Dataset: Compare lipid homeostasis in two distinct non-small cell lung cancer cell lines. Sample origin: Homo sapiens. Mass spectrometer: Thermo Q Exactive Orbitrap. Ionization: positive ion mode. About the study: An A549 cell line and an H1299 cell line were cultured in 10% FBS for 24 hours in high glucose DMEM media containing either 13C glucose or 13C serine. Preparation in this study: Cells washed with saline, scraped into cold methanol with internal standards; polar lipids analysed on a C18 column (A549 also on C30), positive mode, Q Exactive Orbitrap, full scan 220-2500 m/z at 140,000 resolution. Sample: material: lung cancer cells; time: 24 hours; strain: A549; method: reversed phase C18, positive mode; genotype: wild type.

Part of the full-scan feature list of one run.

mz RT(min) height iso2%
261.1198 1.05 2.6e7 -
772.5317 1.07 7.8e6 -
767.5758 1.07 7.1e6 -
765.5788 1.07 6.4e6 -
774.5287 1.07 5.7e6 -
769.5730 1.07 5.6e6 -
762.6209 1.07 5.1e6 -
760.6236 1.07 4.5e6 -
764.6173 1.07 4.3e6 -
220.1178 1.07 3.7e6 -
256.8205 1.08 2.2e7 -
254.8235 1.08 1.6e7 -
782.4421 1.08 1.6e7 -
430.6963 1.08 1.6e7 -
490.6519 1.08 1.5e7 -
432.6933 1.08 1.4e7 -
780.4451 1.08 1.4e7 -
488.6549 1.08 1.3e7 -
784.4392 1.08 1.3e7 -
548.6106 1.08 1.1e7 -
258.8175 1.08 1.1e7 -
372.7375 1.08 1.0e7 -
606.5693 1.08 9.8e6 -
492.6489 1.08 9.3e6 -
546.6136 1.08 9.2e6 -
550.6076 1.08 9.0e6 -
608.5663 1.08 8.0e6 -
374.7345 1.08 7.9e6 -
434.6902 1.08 7.7e6 -
777.4868 1.08 7.5e6 -
778.4483 1.08 7.5e6 -
314.7789 1.08 7.0e6 -
798.4162 1.08 6.8e6 -
786.4361 1.08 6.8e6 -
775.4899 1.08 6.6e6 -
604.5723 1.08 6.4e6 -
428.6993 1.08 6.1e6 -
958.3153 1.08 6.1e6 -
770.5346 1.08 6.0e6 -
779.4835 1.08 5.9e6 -
956.3184 1.08 5.8e6 -
664.5277 1.08 5.6e6 -
796.4192 1.08 5.3e6 -
666.5249 1.08 5.3e6 -
800.4132 1.08 5.3e6 -
960.3128 1.08 5.1e6 -
1016.2744 1.08 5.0e6 -
486.6579 1.08 4.8e6 -
1308.0655 1.08 4.8e6 -
370.7404 1.08 4.8e6 -
316.7760 1.08 4.8e6 -
900.3568 1.08 4.5e6 -
610.5633 1.08 4.5e6 -
506.6261 1.08 4.5e6 -
1014.2772 1.08 4.4e6 -
898.3601 1.08 4.3e6 -
312.7818 1.08 4.3e6 -
552.6046 1.08 4.3e6 -
564.5846 1.08 4.3e6 -
840.4011 1.08 4.0e6 -
1306.0686 1.08 4.0e6 -
1018.2712 1.08 3.9e6 -
1310.0626 1.08 3.8e6 -
842.3979 1.08 3.7e6 -
954.3217 1.08 3.7e6 -
494.6458 1.08 3.6e6 -
209.0727 1.11 4.3e7 -
211.0883 1.11 1.5e7 -
220.9095 1.11 1.0e7 -
225.0468 1.11 6.8e6 -
222.9066 1.11 6.4e6 -
418.8297 1.11 5.6e6 -
478.7854 1.11 4.5e6 -
203.0526 1.11 4.4e6 -
278.8680 1.11 4.0e6 -
536.7441 1.11 4.0e6 -
280.8650 1.11 3.9e6 -
396.7822 1.11 3.8e6 -
442.8742 1.12 1.1e7 96
420.8267 1.12 6.8e6 -
502.8299 1.12 6.1e6 -
560.7887 1.12 5.6e6 -
642.7919 1.12 5.5e6 -
500.8329 1.12 4.6e6 -
618.7474 1.12 4.3e6 -
700.7506 1.12 4.2e6 -
644.7889 1.12 3.6e6 -
280.0920 1.13 1.4e7 -
283.1020 1.13 1.2e7 -
384.9155 1.13 7.4e6 -
296.0659 1.13 7.3e6 -
526.8744 1.13 7.1e6 -
666.8365 1.13 6.8e6 -
524.8775 1.13 6.6e6 -
584.8332 1.13 6.4e6 -
299.0758 1.13 5.3e6 -
724.7951 1.13 5.2e6 65
664.8392 1.13 4.9e6 -
806.7985 1.13 4.8e6 -
582.8362 1.13 4.8e6 -
782.7538 1.13 4.1e6 -
244.9539 1.15 6.1e7 34
466.9187 1.15 1.8e7 62
355.0462 1.15 8.5e6 -
606.8806 1.15 7.1e6 91
748.8397 1.15 5.7e6 52
830.8431 1.15 4.8e6 53
386.9125 1.15 4.6e6 -
362.0949 1.15 4.1e6 -
746.8424 1.15 4.0e6 -
326.9568 1.15 3.7e6 -
260.9278 1.16 1.8e7 40
601.0556 1.16 7.5e6 -
519.0524 1.16 5.2e6 -
333.9917 1.16 3.8e6 -
828.8456 1.16 3.6e6 -
408.9599 1.17 2.0e7 32
548.9219 1.17 1.1e7 65
688.8838 1.17 6.6e6 88
770.8868 1.17 6.4e6 106
852.8902 1.17 4.8e6 96
580.0009 1.17 4.4e6 -
482.8927 1.17 4.0e6 -
490.9631 1.19 4.0e7 29
630.9248 1.19 1.1e7 62
794.9313 1.19 1.1e7 64
712.9280 1.19 9.3e6 67
876.9343 1.19 5.1e6 69
268.9982 1.20 1.5e8 2
515.0076 1.20 1.1e8 4
433.0044 1.20 7.2e7 3
572.9662 1.20 2.4e7 34
654.9693 1.20 1.7e7 36
736.9723 1.20 1.5e7 33
818.9756 1.20 1.2e7 34
506.9372 1.20 8.5e6 44
340.0717 1.20 6.5e6 -
254.9826 1.20 6.4e6 -
588.9400 1.20 5.7e6 -
900.9790 1.20 5.5e6 33
424.9338 1.20 5.2e6 -
418.9886 1.20 4.1e6 -
670.9426 1.20 4.0e6 -
597.0106 1.21 5.3e7 3
284.9722 1.21 3.2e7 7
679.0136 1.21 2.7e7 6
530.9817 1.21 2.7e7 7
351.0012 1.21 1.9e7 -
448.9783 1.21 1.8e7 6
761.0169 1.21 1.5e7 5
612.9843 1.21 1.1e7 10
843.0201 1.21 1.1e7 6
500.9918 1.21 8.7e6 -
694.9864 1.21 6.8e6 -
366.9752 1.21 6.1e6 -
582.9950 1.21 5.0e6 -
776.9890 1.21 4.3e6 -
925.0238 1.21 3.8e6 -
752.9454 1.21 3.8e6 -
664.9979 1.21 3.6e6 -
374.0366 1.23 8.3e6 16
546.9556 1.23 4.0e6 -
474.0464 1.24 4.2e6 -
352.0547 1.26 6.0e6 18
310.0401 1.26 5.0e6 -
330.0729 1.27 8.9e6 18
228.0372 1.30 3.8e6 -
308.0911 1.31 6.1e6 18
206.0556 1.33 5.2e6 1
327.0079 5.03 4.3e6 94
337.1043 5.16 2.2e7 2
315.1223 5.16 4.8e6 2
304.2994 5.66 8.9e6 3
430.8878 5.68 1.8e7 81
452.8696 5.68 9.3e6 75
428.8909 5.68 9.1e6 -
450.8726 5.68 4.7e6 -
434.8816 5.68 5.8e6 25
357.1467 5.76 5.1e6 4
310.2350 5.83 5.2e6 2
288.2532 5.83 4.3e6 2
399.2503 6.04 5.6e6 3
267.1717 6.06 4.1e6 -
301.1406 6.10 1.4e7 2
279.1589 6.10 9.2e6 2
371.1622 6.10 4.2e6 4
256.2997 6.13 4.3e6 2
332.3308 6.36 1.5e7 3
502.2926 6.71 4.5e6 10
289.3225 6.88 3.5e7 2
329.3148 6.88 2.1e7 2
496.3389 6.88 5.7e6 6
307.3329 6.89 1.4e7 2
496.3392 7.08 5.1e7 5
518.3211 7.08 1.7e7 5
315.1738 7.18 1.9e7 3
337.1557 7.18 1.1e7 3
360.3619 7.22 5.8e6 3
522.3552 7.31 1.3e7 6
544.3370 7.31 3.9e6 4
